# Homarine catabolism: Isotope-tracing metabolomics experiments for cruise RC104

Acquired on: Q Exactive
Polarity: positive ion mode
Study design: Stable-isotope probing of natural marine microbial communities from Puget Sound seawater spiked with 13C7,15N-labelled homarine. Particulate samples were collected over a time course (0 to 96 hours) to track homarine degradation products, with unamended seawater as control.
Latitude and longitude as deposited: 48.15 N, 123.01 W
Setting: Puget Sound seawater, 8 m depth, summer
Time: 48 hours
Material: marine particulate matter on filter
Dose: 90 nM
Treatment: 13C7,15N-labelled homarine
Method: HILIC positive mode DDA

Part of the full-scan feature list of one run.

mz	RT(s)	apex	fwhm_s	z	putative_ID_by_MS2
181.0307	520	1.9e5	45	-
143.0814	522	3.7e6	16	1
178.1073	523	2.4e6	19	1	C7H16NO4+
87.0922	523	6.4e5	194	-
139.0178	523	5.4e5	159	-
197.1145	527	2.0e5	10	1
152.0566	529	3.0e6	16	1	C5H6N5O+
158.1539	529	2.3e5	34	-
153.0536	529	1.0e5	10	-
162.1124	530	1.6e6	17	1	C7H16NO3+
148.0967	530	1.1e6	29	1	C6H14NO3+
127.0727	530	8.9e4	67	-
144.1018	534	1.3e5	19	1
168.0688	536	1.2e5	16	1
237.1464	536	7.9e4	16	1
236.1490	537	4.9e6	17	1
146.1175	537	5.1e5	17	1
121.0319	539	3.3e6	16	1	C4H9O2S+
283.9063	541	7.8e4	49	1
227.9802	542	3.9e5	51	1
225.9823	542	3.5e5	51	1
180.1018	543	5.2e5	16	1	C10H14NO2+
189.1233	543	1.6e5	16	1	C8H17N2O3+
160.0967	545	8.1e5	19	1	C7H14NO3+
118.0864	545	6.3e5	23	1
146.0754	545	1.9e5	4	-
166.0861	546	1.7e5	16	1
155.0814	562	3.8e6	16	1	C7H11N2O2+
259.1473	565	2.1e5	33	1
146.0811	565	1.2e5	20	-
95.0443	566	1.2e5	93	-
139.0501	568	5.7e5	32	1	Urocanic acid, C6H6N2O2 [M+H]+
146.1175	569	3.5e5	15	1	C7H16NO2+
165.0701	569	1.8e5	139	1
82.0143	569	1.1e5	18	-
158.1175	570	2.0e5	29	1	C8H16NO2+
171.0490	572	1.2e5	55	-
164.0668	573	3.1e6	153	-
124.0412	573	5.7e5	119	1
143.0484	573	1.2e5	109	-
173.0471	573	1.2e5	55	-
116.0708	574	6.6e6	16	1
125.0379	574	6.3e5	118	-
70.0658	574	5.9e5	23	1
106.0866	576	1.0e6	19	1	C4H11NO2 [M+H]+
123.0404	579	4.2e6	133	-
141.0508	579	8.6e5	113	-
166.0644	579	4.6e5	136	-
88.0762	579	2.7e5	188	-	C4H10NO+
97.9917	579	2.2e5	140	-
165.0676	580	4.0e5	141	-
152.0705	585	1.9e5	15	1
142.0517	585	1.1e5	108	-
144.1018	587	1.3e6	16	1
113.1075	591	8.9e5	190	-	C6H13N2+
174.1488	591	2.6e5	18	1
96.0812	591	8.2e4	164	-
134.0812	592	3.7e5	56	1	C5H12NO3+
142.0862	592	2.6e5	18	1
155.0103	594	1.6e5	33	-
98.9846	594	7.9e4	31	-
143.0814	598	8.9e5	18	1
118.0864	598	6.9e5	5	-
146.0754	598	4.3e5	5	-
166.0862	598	3.6e5	15	1
138.0549	598	3.0e5	7	-
132.1019	599	1.3e7	18	1	C6H14NO2+
160.0967	603	5.3e5	19	1	C7H14NO3+
148.0425	605	2.6e5	17	1	C5H10NO2S+
82.0143	606	8.4e4	19	-
137.0512	607	1.3e5	4	-
246.0970	609	1.1e5	17	1
182.0811	611	1.8e5	27	-
162.1123	615	1.3e6	25	-	C7H16NO3+
63.0270	615	1.9e5	16	-
759.0134	615	1.1e5	36	-
755.0190	615	9.3e4	31	-
134.6421	616	1.2e5	10	-
135.4543	616	1.2e5	10	-
135.0473	617	8.1e7	19	1
136.0467	617	6.1e5	19	-
160.1331	618	9.7e4	19	-
146.1174	621	1.9e6	18	1	C7H16NO2+
163.1157	622	1.2e5	17	-
757.0164	622	1.1e5	34	-
129.0659	625	5.1e6	16	1
236.1490	626	1.2e7	19	1	C10H22NO5+
193.0892	627	1.3e5	12	-
86.0844	627	9.2e4	93	-
130.0629	627	8.7e4	16	-
237.1461	627	8.4e4	21	-
85.0766	629	5.8e5	131	-
187.1076	632	5.7e5	20	1
161.0920	632	4.0e5	22	1
144.0654	633	1.4e5	19	-
255.1072	639	1.5e5	19	1	C9H19O8+
272.1337	640	5.2e5	17	1
95.0443	645	1.8e5	71	-
156.0324	647	1.5e5	50	-
90.0554	649	7.8e4	14	-
176.1280	655	5.3e5	21	1
556.0538	655	1.9e5	53	1
871.0771	655	1.2e5	58	-
395.0471	655	9.7e4	55	-
552.0598	656	6.4e5	55	-
448.0503	656	2.3e5	44	1
181.0374	656	2.0e5	64	-
339.0483	656	1.8e5	38	-
391.0530	656	1.8e5	58	-
499.0564	656	1.8e5	54	-
718.0571	656	1.7e5	58	-
419.5516	656	1.6e5	30	-
283.0496	656	1.4e5	59	-
442.0592	656	1.0e5	55	-
609.0564	656	8.5e4	39	-
709.0721	657	2.3e6	67	1
874.0729	657	2.1e5	50	-
606.0613	657	1.6e5	35	-
445.0547	657	1.5e5	29	-
287.0437	657	1.4e5	60	-
447.0516	657	1.2e5	35	-
420.5501	657	9.1e4	30	-
711.0691	659	4.5e6	68	1
340.0469	659	7.5e5	59	-
179.0404	659	6.6e5	55	-
177.0434	659	6.5e5	59	-
336.0527	659	4.5e5	59	-
342.0439	659	2.9e5	60	-
393.0500	659	1.9e5	57	-
605.0626	659	1.6e5	35	-
501.0534	659	1.3e5	45	-
311.5482	659	9.1e4	40	-
365.5500	659	8.9e4	22	-
417.5546	659	8.7e4	36	-
192.1229	659	8.6e4	21	-
604.0643	659	8.3e4	32	-
101.1077	659	7.8e4	17	-	C5H13N2+
713.0662	660	5.5e6	68	1
717.0601	660	2.4e6	68	-
719.0573	660	9.8e5	68	1
553.0583	660	6.2e5	55	-
873.0745	660	2.2e5	46	-
607.0597	660	1.8e5	37	1
872.0759	660	1.8e5	38	-
497.0593	660	1.4e5	54	1
337.0512	660	1.0e5	34	-
312.5467	660	8.6e4	46	-
870.0788	660	7.8e4	49	-
338.0498	661	9.4e5	60	-
707.0752	661	5.4e5	66	-
551.0613	661	4.5e5	52	-
285.0467	661	2.3e5	61	-
875.0716	661	1.8e5	41	1
554.0568	662	5.4e5	51	-
555.0553	662	3.3e5	54	-
550.0627	662	2.5e5	57	-
159.0764	663	5.6e5	20	-
446.0533	663	3.9e5	58	-
444.0563	663	3.5e5	50	-
418.5530	663	1.2e5	40	-
252.1439	667	6.4e6	19	1	C10H22NO6+
247.0575	674	4.4e5	37	1
141.0063	674	3.6e5	86	-
102.0342	674	9.0e4	70	-
179.0734	678	2.0e6	18	1	C7H14O3S [M+H]+
90.0918	678	4.7e5	15	1
245.1129	680	1.3e6	17	1
169.0931	680	5.8e5	37	-
117.0548	680	1.2e5	18	-
168.0961	680	1.0e5	18	-
104.1073	681	1.8e6	8	1
141.0063	681	4.0e5	8	-
168.0898	681	1.3e5	25	-
162.0760	681	8.3e4	39	-
101.1077	685	7.9e4	10	-
258.1098	686	1.6e6	17	1	C8H21NO6P+
132.0767	686	2.8e5	21	-
166.9568	686	1.6e5	75	-
134.1175	686	1.2e5	6	-
217.9628	686	8.9e4	69	-
164.1280	687	1.8e5	7	-
114.5585	687	1.6e5	134	-
195.0104	687	1.4e5	65	-
73.0766	687	9.6e4	11	-
94.5459	689	2.0e5	165	-
111.0394	689	8.2e4	56	-
194.0096	690	1.1e6	73	1
154.9801	690	3.1e5	74	-
200.0074	690	2.4e5	43	1
60.0645	690	2.4e5	65	-
198.0039	690	2.0e5	72	1
207.9833	690	1.8e5	68	1
164.9597	690	1.6e5	71	1
181.9862	690	1.6e5	71	1
205.9862	690	1.5e5	69	-
219.9599	690	1.5e5	71	-
156.9839	691	5.3e5	41	1
152.9830	691	4.2e5	81	-
170.9935	691	2.0e5	62	1
209.9870	691	1.7e5	48	-
211.9841	691	1.2e5	49	-
168.9605	691	1.1e5	39	-
115.9576	691	1.1e5	28	-
174.9945	691	8.3e4	47	-
111.0919	694	1.9e6	123	1
198.0104	694	6.7e5	52	1
95.0443	694	2.5e5	181	-
94.5471	694	1.5e5	157	-
193.0528	694	8.4e4	22	-
182.0328	696	1.9e6	37	1
183.0337	696	2.3e5	32	-
159.0169	696	2.1e5	31	1
289.9291	696	1.6e5	15	1
287.9320	696	9.6e4	15	1
102.1281	696	9.2e4	64	-
186.0274	696	8.3e4	35	-
141.0063	697	6.0e5	19	1
159.0763	697	2.8e5	17	1
148.0425	698	1.7e5	16	1	C5H10NO2S+
198.9969	698	1.4e5	7	1
90.0554	700	2.7e5	12	1
153.0900	700	1.0e5	21	-
240.0220	700	7.8e4	42	-
147.0762	701	8.8e4	4	-	Glutamine, C5H10N2O3 [M+H]+
164.0667	702	8.2e6	169	1
165.0676	702	1.1e6	169	1
181.0307	702	1.0e6	162	-
197.0083	702	3.6e5	165	-
180.0443	702	3.5e5	173	-
313.0000	702	2.9e5	162	1
142.0516	702	2.6e5	172	1
225.0205	702	1.5e5	164	-
269.0103	702	1.0e5	43	-
123.0404	704	1.1e7	170	1
141.0508	704	2.2e6	173	1
124.0412	704	1.5e6	170	1
209.0477	704	5.0e5	19	1
126.0220	704	3.4e5	15	1
183.0284	704	2.7e5	138	-
239.0212	704	1.7e5	43	-
231.9828	704	9.8e4	164	-
155.9817	705	1.5e5	165	-
199.0414	705	1.4e5	82	-
130.0471	705	8.2e4	15	-
82.0143	706	3.3e5	169	1
62.0608	706	1.4e5	180	-
147.0763	709	8.2e5	22	1	Glutamine, C5H10N2O3 [M+H]+
146.0923	711	1.7e5	15	-
84.0449	711	9.0e4	22	1
333.1289	712	1.3e6	20	1
130.0499	712	4.9e5	22	1
141.0063	712	1.5e5	6	-
166.0461	716	6.9e5	79	1
360.1497	721	1.7e5	21	1
90.0555	725	1.1e5	17	-
168.0436	726	1.1e5	172	1
140.0211	726	9.5e4	171	-
104.0709	729	3.5e5	53	1	gamma-Aminobutyric acid, C4H9NO2 [M+H]+
182.0328	729	2.1e5	40	-
106.0502	740	1.4e5	23	-
216.0631	741	2.4e5	19	1
148.0603	743	2.7e6	28	1	glutamic acid, C5H9NO4 [M+H]+
130.0499	743	5.6e5	26	1
154.0742	743	2.2e5	26	-
149.0574	743	1.3e5	26	1
211.0563	743	8.2e4	28	-
84.0449	744	3.2e5	25	1
153.0771	744	1.7e5	8	-
102.0553	744	1.1e5	10	-
252.0828	747	8.4e4	29	1
184.0733	755	1.1e6	30	1	C5H15NO4P+
153.0771	755	1.4e5	18	-
336.0956	755	1.1e5	24	1
176.1029	755	1.1e5	17	1	Citrulline, C6H13N3O3 [M+H]+
102.0553	755	9.6e4	18	1
141.0004	755	8.1e4	50	-
135.0474	772	1.8e5	5	-
118.0864	772	1.2e5	5	-
434.1866	776	1.2e5	17	1	C15H32NO13+
166.0461	782	6.3e5	14	-
134.0448	782	1.3e5	34	-
199.0413	787	1.1e5	82	-
122.0064	832	1.6e5	164	-
182.0236	835	1.3e5	173	-
166.0460	841	6.1e5	6	-
259.1473	841	1.8e5	169	1
116.0021	846	8.2e4	171	-
166.0460	859	6.2e5	25	-
224.9789	862	8.6e4	9	-
204.9948	872	1.7e5	13	-
144.9820	875	1.9e5	204	-
137.9830	875	1.6e5	35	-
146.9802	875	7.8e4	200	-
481.9030	876	2.9e5	24	1
122.5472	876	1.0e5	53	-
82.5376	876	8.4e4	74	-
94.5459	877	2.1e5	157	-
317.9907	878	6.3e5	32	-
407.9355	878	1.4e5	24	-
111.0393	878	1.3e5	35	-
134.0247	878	1.0e5	23	-
133.0277	879	1.4e7	23	1
248.0214	879	8.7e6	22	-
363.0151	879	2.7e6	18	1
244.0235	879	2.2e6	43	1
593.0028	879	2.1e6	18	1
230.9949	879	1.8e6	22	-
478.0091	879	1.7e6	18	1
465.9254	879	1.6e6	24	1
707.9967	879	1.3e6	18	1
276.9642	879	1.2e6	35	1
250.0172	879	8.0e5	22	-
580.9193	879	7.1e5	23	1
260.0010	879	6.2e5	43	1
695.9131	879	5.6e5	22	1
350.9314	879	5.2e5	28	1
822.9905	879	4.9e5	17	1
292.9416	879	4.5e5	35	-
810.9068	879	2.6e5	20	1
294.9747	879	2.1e5	28	1
232.9907	879	1.6e5	19	-
711.8906	879	1.3e5	20	-
765.4936	879	1.3e5	15	1
460.9823	879	1.1e5	15	-
134.0270	879	1.1e5	22	-
319.9878	879	1.0e5	31	-
161.0589	879	1.0e5	22	-
249.0210	879	9.9e4	23	-
236.9850	879	9.4e4	42	-
116.0013	879	7.9e4	17	-
391.9579	881	1.2e6	28	1
221.0075	881	4.9e5	43	1
333.9681	881	2.3e5	32	1
596.8967	881	1.7e5	22	-
368.9421	881	1.6e5	24	1
575.9764	881	1.6e5	18	-
102.0342	881	1.5e5	345	-
250.0254	881	1.4e5	23	-
880.4874	881	9.0e4	14	1
252.9768	882	1.5e5	31	-
318.9910	882	7.9e4	30	1
366.9090	883	3.5e5	28	1
202.9970	884	1.5e6	46	1
218.9745	884	3.7e5	46	-
203.9978	884	1.8e5	33	-
338.3413	884	1.2e5	83	-
245.0269	886	1.0e5	40	-
204.9948	888	1.7e5	5	-
276.1955	895	1.9e5	663	-	C17H26NO2+
204.9948	907	1.0e5	13	-
166.0460	914	6.6e5	66	-
86.0605	914	8.1e4	158	-
100.0247	930	2.4e5	102	-
82.0143	935	2.3e5	115	-
224.9789	938	1.0e5	144	-
166.0460	976	5.5e5	18	-
166.0460	1010	5.2e5	15	-
152.0472	1016	1.2e5	729	-
82.0143	1023	1.7e5	21	-
135.0474	1027	9.4e4	6	-
166.0460	1044	5.1e5	29	-
82.0143	1052	1.3e5	20	-
82.0143	1056	1.3e5	6	-
84.0643	1059	1.6e5	102	-
165.0700	1062	3.8e5	226	-
82.0143	1076	1.4e5	18	-
166.0460	1079	4.9e5	19	-
82.0143	1084	1.4e5	14	-
97.0764	1088	9.6e4	674	-	C5H9N2+
166.0460	1090	5.1e5	49	-
182.0314	1090	9.1e4	132	-
82.0143	1097	1.4e5	21	-
115.1231	1109	4.1e5	757	-
140.0211	1118	1.1e5	374	-
73.0848	1119	9.2e4	498	-
64.0165	1120	8.3e4	121	-
164.0667	1128	6.4e6	352	1
139.0178	1128	2.4e6	496	-
72.0814	1128	2.3e6	685	-
180.0443	1128	5.4e5	141	-
84.0643	1128	1.8e5	28	-
199.0413	1128	1.2e5	405	-
182.0774	1128	1.1e5	121	1
197.0083	1129	2.8e5	448	-
95.0495	1132	8.6e4	7	-
166.0460	1136	5.3e5	8	-
95.0495	1139	1.0e5	11	-
95.0495	1160	1.1e5	21	-
339.2638	1160	9.8e4	462	-
175.1188	1166	2.5e5	50	1	Arginine, C6H14N4O2 [M+H]+
122.0064	1167	1.8e5	252	-
95.0495	1177	1.1e5	14	-
95.0495	1208	1.2e5	43	-
143.0395	1273	1.6e5	185	-
143.0394	1281	1.6e5	25	-
143.0395	1342	1.7e5	42	-
143.0395	1369	2.2e5	31	-
95.0495	1369	2.1e5	147	-
239.0211	1376	9.9e4	399	-
231.9827	1376	8.4e4	378	1
